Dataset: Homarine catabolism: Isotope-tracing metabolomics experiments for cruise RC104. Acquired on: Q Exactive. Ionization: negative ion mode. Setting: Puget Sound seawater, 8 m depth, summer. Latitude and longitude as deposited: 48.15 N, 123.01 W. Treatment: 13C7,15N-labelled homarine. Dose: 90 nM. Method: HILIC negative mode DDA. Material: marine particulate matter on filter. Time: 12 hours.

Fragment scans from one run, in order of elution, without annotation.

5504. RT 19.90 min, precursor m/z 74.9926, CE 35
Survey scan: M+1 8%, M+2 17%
strong (>30%): 74.993
weak (<5%): 59.966 72.992

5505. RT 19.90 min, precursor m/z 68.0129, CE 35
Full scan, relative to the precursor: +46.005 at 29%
strong (>30%): 50.002 68.013
weak (<5%): 65.997

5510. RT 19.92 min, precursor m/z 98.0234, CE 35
strong (>30%): 98.024
weak (<5%): 66.009 68.024 69.084 70.029 78.030 80.024 80.885 96.098

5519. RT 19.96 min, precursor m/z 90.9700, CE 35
strong (>30%): 90.970
medium (5-30%): 50.002 74.990
weak (<5%): 59.966 84.033 89.070

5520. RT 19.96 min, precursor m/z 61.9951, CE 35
strong (>30%): 61.987 61.995
weak (<5%): 60.992

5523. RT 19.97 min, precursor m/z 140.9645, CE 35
strong (>30%): 74.993
medium (5-30%): 63.961
weak (<5%): 65.922 75.994 99.055 114.009 127.140 140.965

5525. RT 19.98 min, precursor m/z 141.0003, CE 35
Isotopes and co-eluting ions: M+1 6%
strong (>30%): 74.993
medium (5-30%): 63.961 141.001
weak (<5%): 58.982 75.993 96.084 99.055 114.009 115.086 130.025

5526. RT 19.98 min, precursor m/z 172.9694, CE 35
strong (>30%): 90.970 131.082 154.959
medium (5-30%): 65.013 74.993 119.024 132.056 132.983 146.035
weak (<5%): 67.029 91.029 105.045 106.040 146.072

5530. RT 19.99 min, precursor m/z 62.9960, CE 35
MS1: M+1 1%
strong (>30%): 62.996

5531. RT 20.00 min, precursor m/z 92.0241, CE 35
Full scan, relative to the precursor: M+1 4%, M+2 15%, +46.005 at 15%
strong (>30%): 65.013 92.024
medium (5-30%): 50.002
weak (<5%): 51.006 64.006 64.018

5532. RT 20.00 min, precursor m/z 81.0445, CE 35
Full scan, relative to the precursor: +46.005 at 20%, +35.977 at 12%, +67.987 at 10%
strong (>30%): 81.045
medium (5-30%): 65.013
weak (<5%): 64.018 69.050

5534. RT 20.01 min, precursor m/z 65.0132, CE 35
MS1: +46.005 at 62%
strong (>30%): 65.013
weak (<5%): 64.006

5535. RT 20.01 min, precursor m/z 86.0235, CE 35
strong (>30%): 86.024
weak (<5%): 52.196 68.013 69.419 70.305 71.826 73.357 73.379 73.454 78.448

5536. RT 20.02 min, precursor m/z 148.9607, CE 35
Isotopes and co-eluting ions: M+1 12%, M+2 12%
strong (>30%): 74.993 148.961
medium (5-30%): 106.040
weak (<5%): 65.013 65.997 75.993 81.045 107.024 121.051 122.024 122.035 147.124

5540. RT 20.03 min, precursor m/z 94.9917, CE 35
strong (>30%): 76.969 94.992
weak (<5%): 58.971 68.013

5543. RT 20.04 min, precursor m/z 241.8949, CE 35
strong (>30%): 61.987 74.993 218.234 241.895
medium (5-30%): 57.036 94.992 138.837 175.975 195.918 217.914 218.247 221.898 228.905 237.910

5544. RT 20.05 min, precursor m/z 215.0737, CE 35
strong (>30%): 215.074
medium (5-30%): 65.957 66.965 147.100 148.961 149.116 174.941 192.951
weak (<5%): 74.993 93.053 142.996 144.000 144.008 188.954

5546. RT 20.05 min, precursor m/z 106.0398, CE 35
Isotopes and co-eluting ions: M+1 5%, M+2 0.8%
strong (>30%): 106.040
medium (5-30%): 64.018 65.013
weak (<5%): 79.029

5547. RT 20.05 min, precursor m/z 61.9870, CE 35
strong (>30%): 61.987 61.995
weak (<5%): 60.992

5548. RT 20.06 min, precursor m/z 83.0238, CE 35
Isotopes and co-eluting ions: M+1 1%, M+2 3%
strong (>30%): 83.024
weak (<5%): 65.013 65.997

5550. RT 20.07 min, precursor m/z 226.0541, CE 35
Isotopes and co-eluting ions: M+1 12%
strong (>30%): 57.033 141.001 156.012 226.054
medium (5-30%): 61.987 92.049 152.917
weak (<5%): 63.961 64.969 130.040 160.936 199.062 218.818 223.931

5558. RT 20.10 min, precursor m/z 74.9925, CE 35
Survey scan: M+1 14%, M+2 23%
strong (>30%): 74.993
weak (<5%): 59.966 72.992

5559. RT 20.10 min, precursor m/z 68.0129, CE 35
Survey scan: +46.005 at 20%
strong (>30%): 50.002 68.013
weak (<5%): 65.997

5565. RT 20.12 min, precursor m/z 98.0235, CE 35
strong (>30%): 98.024
medium (5-30%): 66.009
weak (<5%): 70.029 75.009 76.938 80.024 81.962

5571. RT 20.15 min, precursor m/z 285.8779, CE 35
strong (>30%): 232.896 272.888 285.878
medium (5-30%): 52.953 74.993 81.117 84.104 156.942 176.016 212.075 215.129 219.183 219.197 219.906

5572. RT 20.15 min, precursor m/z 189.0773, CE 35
strong (>30%): 148.961
medium (5-30%): 56.995 65.013 74.993 90.970 106.040 147.067 148.051 162.067 174.941 189.078
weak (<5%): 65.997 120.055 149.962

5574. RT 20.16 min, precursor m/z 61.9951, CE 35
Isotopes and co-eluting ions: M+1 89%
strong (>30%): 61.987 61.995
weak (<5%): 60.992

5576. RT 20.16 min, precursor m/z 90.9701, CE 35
strong (>30%): 90.970
medium (5-30%): 50.002 74.990
weak (<5%): 59.966 64.018 65.013

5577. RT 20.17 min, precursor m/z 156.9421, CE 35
strong (>30%): 90.970
medium (5-30%): 93.053 130.040 156.943
weak (<5%): 65.013 74.993 92.049 115.029

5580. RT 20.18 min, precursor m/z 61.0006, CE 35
strong (>30%): 60.992

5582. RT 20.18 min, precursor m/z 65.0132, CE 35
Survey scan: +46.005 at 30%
strong (>30%): 65.013
weak (<5%): 64.006

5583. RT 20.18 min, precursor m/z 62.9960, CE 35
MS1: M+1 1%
strong (>30%): 62.996
weak (<5%): 60.992

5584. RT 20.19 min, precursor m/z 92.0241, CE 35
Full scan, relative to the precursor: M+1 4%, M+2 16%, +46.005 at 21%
strong (>30%): 65.013 92.024
medium (5-30%): 50.002
weak (<5%): 51.006 64.005 64.018 65.997

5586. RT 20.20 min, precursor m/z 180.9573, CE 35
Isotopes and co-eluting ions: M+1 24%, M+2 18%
strong (>30%): 74.993 140.965
medium (5-30%): 158.975
weak (<5%): 75.993 82.040 154.040 180.957

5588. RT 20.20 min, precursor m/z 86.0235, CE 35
strong (>30%): 86.024
weak (<5%): 69.096 70.963 76.919 81.986

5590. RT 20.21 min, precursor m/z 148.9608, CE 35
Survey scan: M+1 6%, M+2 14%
strong (>30%): 74.993 148.961
medium (5-30%): 106.040
weak (<5%): 65.013 65.997 75.993 81.045 107.024 107.035 112.151 121.051 122.024 122.035 147.100

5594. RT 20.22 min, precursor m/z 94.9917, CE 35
strong (>30%): 76.969 94.992
weak (<5%): 58.971 68.013 78.918

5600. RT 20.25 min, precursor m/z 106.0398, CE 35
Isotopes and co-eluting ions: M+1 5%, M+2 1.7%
strong (>30%): 106.040
medium (5-30%): 64.018 65.013
weak (<5%): 79.029

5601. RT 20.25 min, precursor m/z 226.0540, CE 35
strong (>30%): 57.033 141.001 156.012 226.054
medium (5-30%): 61.987 92.049 93.033 199.062
weak (<5%): 63.961 64.969 65.013 74.992 157.051 223.096

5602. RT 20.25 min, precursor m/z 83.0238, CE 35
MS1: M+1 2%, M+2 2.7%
strong (>30%): 83.024
weak (<5%): 56.000 65.013 65.997 68.000

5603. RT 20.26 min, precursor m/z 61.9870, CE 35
strong (>30%): 61.987 61.995
weak (<5%): 60.992

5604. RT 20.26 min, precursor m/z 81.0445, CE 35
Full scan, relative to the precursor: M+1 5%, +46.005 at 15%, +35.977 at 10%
strong (>30%): 81.045
medium (5-30%): 65.013
weak (<5%): 64.018 78.958

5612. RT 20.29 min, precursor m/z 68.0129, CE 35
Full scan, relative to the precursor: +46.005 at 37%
strong (>30%): 50.002 68.013
weak (<5%): 65.997

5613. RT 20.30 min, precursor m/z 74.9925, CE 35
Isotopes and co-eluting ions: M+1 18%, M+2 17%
strong (>30%): 74.993
weak (<5%): 59.966 72.992

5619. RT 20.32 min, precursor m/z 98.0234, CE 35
strong (>30%): 98.024
weak (<5%): 56.085 66.008 68.013 70.029 73.008 75.974 80.013 80.024 80.087

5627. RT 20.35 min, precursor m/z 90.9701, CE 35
strong (>30%): 90.970
medium (5-30%): 50.002 74.990
weak (<5%): 51.924 58.016 59.966 64.018

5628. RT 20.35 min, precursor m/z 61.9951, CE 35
strong (>30%): 61.987 61.995
weak (<5%): 60.992

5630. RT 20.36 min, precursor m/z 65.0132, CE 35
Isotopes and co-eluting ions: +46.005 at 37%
strong (>30%): 65.013
weak (<5%): 64.006 64.969

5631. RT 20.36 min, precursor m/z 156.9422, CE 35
strong (>30%): 90.970
medium (5-30%): 93.053 130.040 156.943
weak (<5%): 65.013 74.993 79.980 91.029 92.049 115.029 134.960

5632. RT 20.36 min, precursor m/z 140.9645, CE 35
strong (>30%): 74.993
medium (5-30%): 63.961
weak (<5%): 65.013 75.024 75.993 83.024 99.055 114.009

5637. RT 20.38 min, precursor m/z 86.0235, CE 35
strong (>30%): 86.024
weak (<5%): 64.917 68.013

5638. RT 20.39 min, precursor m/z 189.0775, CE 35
strong (>30%): 148.961
medium (5-30%): 56.995 74.993 90.970 106.040 147.067 148.051 162.066 174.940 189.078
weak (<5%): 65.013 65.997 120.056 149.962

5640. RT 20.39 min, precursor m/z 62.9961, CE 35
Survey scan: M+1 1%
strong (>30%): 62.996
weak (<5%): 60.992

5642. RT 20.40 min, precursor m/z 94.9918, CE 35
strong (>30%): 76.969 94.992
weak (<5%): 58.971 68.013 78.918

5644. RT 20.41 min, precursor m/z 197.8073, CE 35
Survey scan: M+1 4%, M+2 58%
strong (>30%): 160.841 162.838
medium (5-30%): 171.067 197.808
weak (<5%): 65.013 80.916 90.970 93.033 105.045 106.040 130.040 144.056 156.056 157.051

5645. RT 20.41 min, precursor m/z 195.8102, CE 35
strong (>30%): 160.841 195.810
weak (<5%): 74.993 78.918 90.970 130.040 142.040 155.958 156.942 158.846 169.051

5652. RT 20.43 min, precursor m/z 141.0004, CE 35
strong (>30%): 74.993
medium (5-30%): 63.961 141.001
weak (<5%): 66.977 75.993 83.024 93.033 97.040 98.871 99.055 114.009 127.841 127.854

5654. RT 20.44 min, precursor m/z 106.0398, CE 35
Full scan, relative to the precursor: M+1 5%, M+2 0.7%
strong (>30%): 106.040
medium (5-30%): 64.018 65.013
weak (<5%): 65.076 79.029 87.924 102.922

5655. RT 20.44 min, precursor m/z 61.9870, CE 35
strong (>30%): 61.987 61.995
weak (<5%): 60.992

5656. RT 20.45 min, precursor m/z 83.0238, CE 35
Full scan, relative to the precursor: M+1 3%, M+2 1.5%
strong (>30%): 83.024
weak (<5%): 65.013 65.997

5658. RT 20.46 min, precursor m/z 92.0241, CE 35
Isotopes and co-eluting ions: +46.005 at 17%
strong (>30%): 65.013 92.024
medium (5-30%): 50.002
weak (<5%): 51.006 64.006 64.018 65.997 75.989

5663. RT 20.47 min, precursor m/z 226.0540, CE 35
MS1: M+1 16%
strong (>30%): 57.033 156.012 226.054
medium (5-30%): 61.987 63.961 92.049 141.001 152.916 219.275
weak (<5%): 64.969 93.033 160.935 199.062 208.940

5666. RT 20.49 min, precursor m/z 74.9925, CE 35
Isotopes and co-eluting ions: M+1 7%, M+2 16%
strong (>30%): 74.993
weak (<5%): 59.966 72.992

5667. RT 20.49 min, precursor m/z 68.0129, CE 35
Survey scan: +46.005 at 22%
strong (>30%): 50.002 68.013
weak (<5%): 65.997

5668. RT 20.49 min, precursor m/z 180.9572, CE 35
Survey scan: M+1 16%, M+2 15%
strong (>30%): 74.993 140.965
medium (5-30%): 158.975 180.957
weak (<5%): 75.993 82.040 138.066 154.040

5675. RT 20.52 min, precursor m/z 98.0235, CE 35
strong (>30%): 98.024
weak (<5%): 66.009 70.029 71.903 80.013 80.024

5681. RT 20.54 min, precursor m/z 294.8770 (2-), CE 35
strong (>30%): 74.993 188.939 261.891 281.888 294.878
medium (5-30%): 206.949 242.900 248.902 268.898 268.933 282.388 312.914 471.821 537.796

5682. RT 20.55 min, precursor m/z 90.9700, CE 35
strong (>30%): 90.970
medium (5-30%): 50.002 74.990
weak (<5%): 55.932 59.966 63.985 64.018

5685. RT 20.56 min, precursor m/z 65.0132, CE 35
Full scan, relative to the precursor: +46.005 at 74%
strong (>30%): 65.013
weak (<5%): 64.005

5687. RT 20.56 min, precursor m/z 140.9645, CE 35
strong (>30%): 74.993
medium (5-30%): 63.961 114.009
weak (<5%): 64.949 75.994 87.926 97.040 97.128 99.019 99.055 119.869

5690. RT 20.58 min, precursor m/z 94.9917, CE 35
strong (>30%): 76.969 94.992
weak (<5%): 58.971 68.013

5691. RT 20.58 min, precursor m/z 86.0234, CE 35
strong (>30%): 86.024
weak (<5%): 53.540 57.784 66.466 68.013 70.414 76.731 80.307

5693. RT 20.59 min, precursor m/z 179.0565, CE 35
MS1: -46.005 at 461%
strong (>30%): 56.995 70.050 78.958 82.040 94.992 96.008 106.040 109.040 110.035 134.035 136.051 138.936 166.957 179.057

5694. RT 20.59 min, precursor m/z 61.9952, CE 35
strong (>30%): 61.987 61.995
weak (<5%): 60.992

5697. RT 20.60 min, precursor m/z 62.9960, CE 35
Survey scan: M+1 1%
strong (>30%): 62.996

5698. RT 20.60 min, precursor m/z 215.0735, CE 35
strong (>30%): 215.074
medium (5-30%): 65.957 66.965 147.100 148.961 149.116 174.940 192.951
weak (<5%): 74.993 93.053 138.039 142.996 144.000 144.008

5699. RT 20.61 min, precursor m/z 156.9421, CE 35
strong (>30%): 90.970
medium (5-30%): 93.053 130.040 156.943
weak (<5%): 65.013 74.993 79.980 92.049 115.029 134.960

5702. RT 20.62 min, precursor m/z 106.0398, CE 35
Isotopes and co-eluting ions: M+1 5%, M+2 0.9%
strong (>30%): 106.040
medium (5-30%): 64.018 65.013
weak (<5%): 79.029

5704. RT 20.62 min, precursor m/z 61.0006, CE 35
strong (>30%): 60.992

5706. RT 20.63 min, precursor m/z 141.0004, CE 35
strong (>30%): 74.993
medium (5-30%): 63.961 141.001
weak (<5%): 56.974 63.959 67.051 75.993 93.901 97.119 99.055 111.019 114.009

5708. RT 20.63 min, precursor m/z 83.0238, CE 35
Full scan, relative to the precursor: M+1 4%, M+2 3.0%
strong (>30%): 83.024
weak (<5%): 65.013 68.000

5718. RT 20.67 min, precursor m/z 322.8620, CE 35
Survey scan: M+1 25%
strong (>30%): 256.891 296.883 322.862
medium (5-30%): 270.904 300.879
weak (<5%): 60.948 126.902 161.997 226.978 278.291 282.900 287.891 296.938 309.893

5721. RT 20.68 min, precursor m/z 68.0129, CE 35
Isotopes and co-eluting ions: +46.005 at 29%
strong (>30%): 50.002 68.013
weak (<5%): 65.997

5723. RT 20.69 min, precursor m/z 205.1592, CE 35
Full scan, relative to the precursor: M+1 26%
strong (>30%): 205.159
weak (<5%): 56.995 59.984 74.993 90.970 120.056 136.051 138.913 148.051 148.961 164.939 178.062 189.128 190.918

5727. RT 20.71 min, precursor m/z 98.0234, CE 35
strong (>30%): 98.024
weak (<5%): 62.044 66.008 68.013 70.029 71.071 80.013 80.024 83.902 83.947

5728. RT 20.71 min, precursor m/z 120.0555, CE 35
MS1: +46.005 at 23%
strong (>30%): 120.056
medium (5-30%): 94.992
weak (<5%): 61.987 65.013 65.997 79.029 79.961 90.008 92.024 93.008 93.045 99.049 105.032

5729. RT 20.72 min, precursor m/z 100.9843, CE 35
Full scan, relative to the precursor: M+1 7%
strong (>30%): 56.995 58.029 60.992 74.993

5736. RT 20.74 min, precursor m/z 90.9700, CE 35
strong (>30%): 90.970
medium (5-30%): 50.002 74.990
weak (<5%): 51.082 51.896 59.966

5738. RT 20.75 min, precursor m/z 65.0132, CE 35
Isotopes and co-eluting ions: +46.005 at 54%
strong (>30%): 65.013
weak (<5%): 64.005

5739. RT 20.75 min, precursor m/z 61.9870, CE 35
strong (>30%): 61.987 61.995
weak (<5%): 60.992

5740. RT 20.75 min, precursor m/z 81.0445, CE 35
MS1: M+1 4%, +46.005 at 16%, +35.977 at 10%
strong (>30%): 81.045
medium (5-30%): 65.013
weak (<5%): 63.961 64.018 78.958
